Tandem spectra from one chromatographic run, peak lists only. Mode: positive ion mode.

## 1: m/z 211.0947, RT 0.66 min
very strong, >50%:
211.0945
medium, 4-15%:
80.9481 84.0809 87.0442 88.0759 89.0599 112.0243 135.0809 187.9174 193.9306

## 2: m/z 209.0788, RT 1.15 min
very strong, >50%:
209.0787
medium, 4-15%:
70.0289 70.0655 87.0441 88.8705 151.0395 185.9283 192.1021 193.8797 202.7836

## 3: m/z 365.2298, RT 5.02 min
very strong, >50%:
365.2303
strong, 15-50%:
80.9481 91.8893 95.0855 109.1014 133.1016
medium, 4-15%:
81.0701 90.9768 107.0859 123.0808

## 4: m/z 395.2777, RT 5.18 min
very strong, >50%:
395.2773
medium, 4-15%:
69.0702 99.8724 109.1015 121.1015 123.0807 152.8308 172.9933 272.8849
weak, <4%:
108.8470

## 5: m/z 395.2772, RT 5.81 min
very strong, >50%:
395.2766
medium, 4-15%:
81.0701 89.0599 91.8891 181.0548 220.0063 224.8254 248.1375

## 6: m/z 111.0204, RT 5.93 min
very strong, >50%:
87.0042 88.0043
strong, 15-50%:
89.0020 97.0096 98.0073
medium, 4-15%:
58.0656 70.0654 72.9374 77.9990 96.0093

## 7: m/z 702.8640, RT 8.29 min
very strong, >50%:
90.9768 158.9642 226.9517
medium, 4-15%:
91.8878 91.8907 150.0904 227.9551 278.0536 362.9266 412.4643

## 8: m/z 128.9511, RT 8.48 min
very strong, >50%:
87.0041 113.9639
medium, 4-15%:
77.9990 86.0065 88.9527 96.0094 111.9685
weak, <4%:
112.9669

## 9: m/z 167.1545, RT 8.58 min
very strong, >50%:
84.9599
strong, 15-50%:
102.9704
medium, 4-15%:
120.9811 125.9865 143.9971 167.1545

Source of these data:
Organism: Mus musculus
Mass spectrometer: Q Exactive
Material: feces
Treatment: mono-colonized with Ruminococcus gnavus
Project: Mono-Colonized GF Reporter Mice
